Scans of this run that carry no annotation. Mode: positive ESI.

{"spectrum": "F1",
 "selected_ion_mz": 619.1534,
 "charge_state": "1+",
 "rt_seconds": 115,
 "mz": [189.008, 234.029, 246.030, 264.042, 324.061, 342.073, 352.014, 352.057, 370.066, 378.072, 441.107, 573.149],
 "y": [5, 4, 20, 4, 41, 27, 7, 100, 36, 11, 5, 16]}

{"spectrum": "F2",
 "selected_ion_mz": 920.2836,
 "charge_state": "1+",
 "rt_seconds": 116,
 "mz": [71.050, 85.029, 117.932, 129.055, 136.062, 285.337, 317.066, 420.109, 448.103, 466.116, 468.128, 610.161, 628.165, 676.600, 727.518, 756.221, 821.953],
 "y": [5, 9, 5, 5, 8, 4, 10, 5, 100, 39, 6, 5, 6, 4, 4, 5, 5]}

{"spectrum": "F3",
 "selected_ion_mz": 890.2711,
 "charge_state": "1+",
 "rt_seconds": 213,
 "mz": [69.882, 71.050, 80.954, 85.029, 287.056, 327.375, 337.110, 418.092, 436.104, 580.143, 598.153],
 "y": [4, 6, 5, 5, 45, 7, 6, 100, 30, 13, 8]}

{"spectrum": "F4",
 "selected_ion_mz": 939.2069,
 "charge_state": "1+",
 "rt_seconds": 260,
 "mz": [198.951, 219.017, 347.065, 365.074, 407.086, 425.097, 449.094, 491.105, 509.118, 533.117, 549.557, 551.126, 593.141, 653.160, 746.410, 795.167, 816.410, 939.216],
 "y": [5, 7, 7, 8, 100, 9, 9, 50, 75, 9, 5, 6, 23, 43, 6, 12, 5, 6]}

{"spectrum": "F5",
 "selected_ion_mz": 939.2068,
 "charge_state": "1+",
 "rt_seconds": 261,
 "mz": [219.016, 227.021, 245.033, 256.011, 273.031, 279.040, 287.047, 407.085, 425.097, 491.108, 509.118, 533.117, 593.140, 653.157, 669.695, 745.190, 795.166, 939.204],
 "y": [5, 5, 6, 5, 5, 6, 5, 100, 10, 45, 89, 9, 16, 41, 6, 6, 9, 8]}

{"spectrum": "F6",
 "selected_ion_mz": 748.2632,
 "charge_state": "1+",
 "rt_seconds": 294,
 "mz": [149.060, 167.070, 177.055, 181.050, 181.085, 191.070, 209.081, 219.102, 223.042, 233.081, 235.096, 263.091, 267.102, 325.108, 357.132, 385.129, 399.144, 417.155],
 "y": [12, 21, 23, 47, 21, 100, 97, 10, 21, 8, 9, 28, 5, 6, 11, 16, 6, 17]}

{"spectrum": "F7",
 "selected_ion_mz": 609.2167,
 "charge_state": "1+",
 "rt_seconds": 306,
 "mz": [52.923, 63.989, 64.066, 119.843, 147.042, 215.903, 301.070, 302.074, 303.077, 449.147, 500.874, 539.137, 541.153, 609.217],
 "y": [4, 4, 5, 5, 5, 6, 18, 7, 7, 5, 5, 35, 9, 100]}

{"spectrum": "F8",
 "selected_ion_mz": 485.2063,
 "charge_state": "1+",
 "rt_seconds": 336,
 "mz": [147.044, 158.996, 162.992, 177.007, 177.054, 189.164, 203.179, 205.002, 265.023, 277.147, 319.158, 334.865, 421.310, 439.200, 439.321],
 "y": [5, 14, 4, 9, 6, 7, 5, 10, 12, 5, 29, 5, 5, 100, 14]}

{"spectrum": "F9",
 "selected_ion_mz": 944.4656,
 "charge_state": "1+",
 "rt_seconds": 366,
 "mz": [152.071, 248.092, 266.102, 334.964, 442.133, 944.464],
 "y": [5, 18, 100, 6, 15, 16]}

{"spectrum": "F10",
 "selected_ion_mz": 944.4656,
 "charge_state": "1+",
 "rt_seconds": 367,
 "mz": [72.081, 230.081, 248.091, 266.103, 266.131, 442.134, 747.575, 857.668, 944.460],
 "y": [6, 4, 17, 100, 5, 20, 8, 4, 33]}

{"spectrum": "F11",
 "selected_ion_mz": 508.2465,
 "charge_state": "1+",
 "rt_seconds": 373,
 "mz": [86.097, 173.096, 227.084, 227.105, 334.939, 334.978, 508.245],
 "y": [100, 7, 38, 5, 12, 7, 27]}

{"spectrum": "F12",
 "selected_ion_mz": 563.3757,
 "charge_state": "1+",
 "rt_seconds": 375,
 "mz": [141.907, 177.088, 193.120, 207.099, 223.130, 253.141, 283.151, 314.674, 317.875, 329.192, 369.224, 402.231],
 "y": [4, 98, 12, 100, 46, 58, 23, 4, 4, 15, 7, 4]}

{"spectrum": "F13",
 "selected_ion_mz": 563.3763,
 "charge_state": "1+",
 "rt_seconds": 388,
 "mz": [177.088, 193.120, 207.099, 223.130, 238.843, 253.140, 283.150, 329.194, 334.917, 334.985, 369.225, 477.166],
 "y": [88, 10, 100, 50, 5, 68, 20, 11, 15, 6, 7, 5]}

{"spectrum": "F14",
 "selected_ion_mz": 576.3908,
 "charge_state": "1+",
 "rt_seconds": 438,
 "mz": [137.060, 154.086, 179.143, 331.262, 367.249, 423.310, 424.318, 425.325],
 "y": [11, 15, 12, 9, 7, 100, 23, 13]}

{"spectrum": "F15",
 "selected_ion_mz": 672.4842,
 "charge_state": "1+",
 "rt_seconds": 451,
 "mz": [63.947, 82.929, 200.114, 318.205, 334.967, 335.002, 335.041, 337.273, 392.244, 428.416, 670.521, 672.485],
 "y": [4, 4, 5, 6, 9, 8, 6, 15, 15, 5, 6, 100]}

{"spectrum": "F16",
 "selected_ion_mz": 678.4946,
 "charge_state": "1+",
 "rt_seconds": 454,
 "mz": [164.070, 231.808, 299.165, 313.273, 316.191, 334.991, 335.024, 390.227, 408.237, 541.679, 646.468, 678.489],
 "y": [8, 5, 8, 16, 28, 8, 6, 20, 6, 4, 100, 15]}

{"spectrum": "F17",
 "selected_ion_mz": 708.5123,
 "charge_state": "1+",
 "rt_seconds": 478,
 "mz": [350.259, 439.205, 467.429, 495.265, 551.328, 607.392, 663.452],
 "y": [4, 8, 6, 84, 100, 88, 66]}

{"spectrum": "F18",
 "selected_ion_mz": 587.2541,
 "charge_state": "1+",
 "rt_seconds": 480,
 "mz": [98.985, 135.081, 155.047, 183.057, 211.109, 227.083],
 "y": [85, 21, 17, 5, 6, 100]}

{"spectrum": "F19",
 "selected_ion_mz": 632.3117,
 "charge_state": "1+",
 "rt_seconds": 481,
 "mz": [98.985, 135.081, 155.047, 211.109, 227.083, 361.177],
 "y": [62, 9, 20, 11, 100, 8]}

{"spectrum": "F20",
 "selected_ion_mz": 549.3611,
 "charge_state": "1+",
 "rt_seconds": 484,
 "mz": [131.106, 163.073, 177.088, 179.104, 193.120, 207.099, 209.115, 223.130, 239.125, 253.141, 269.136, 283.151, 285.166, 315.178, 369.224, 481.257],
 "y": [5, 39, 100, 15, 9, 83, 10, 40, 31, 62, 23, 8, 5, 13, 5, 5]}

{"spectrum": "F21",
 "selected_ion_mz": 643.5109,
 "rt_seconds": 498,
 "mz": [177.088, 191.107, 193.120, 209.151, 265.177, 337.235, 353.266, 409.292, 497.381, 595.380],
 "y": [100, 4, 48, 4, 6, 99, 11, 9, 81, 5]}

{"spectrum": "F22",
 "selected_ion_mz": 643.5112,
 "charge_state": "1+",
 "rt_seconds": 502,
 "mz": [177.088, 193.120, 209.151, 265.178, 337.235, 353.265, 409.293, 497.381],
 "y": [100, 57, 5, 6, 72, 8, 4, 41]}

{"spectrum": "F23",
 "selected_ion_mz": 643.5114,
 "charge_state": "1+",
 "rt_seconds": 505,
 "mz": [177.088, 193.120, 209.151, 265.177, 337.234, 353.265, 497.381],
 "y": [100, 60, 4, 5, 76, 7, 44]}

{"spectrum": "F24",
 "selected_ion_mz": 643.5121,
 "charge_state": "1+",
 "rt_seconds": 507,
 "mz": [177.088, 193.120, 265.176, 337.234, 353.265, 497.381],
 "y": [100, 58, 5, 72, 7, 46]}

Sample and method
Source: Celosia argentea
Mass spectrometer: Orbitrap Fusion
This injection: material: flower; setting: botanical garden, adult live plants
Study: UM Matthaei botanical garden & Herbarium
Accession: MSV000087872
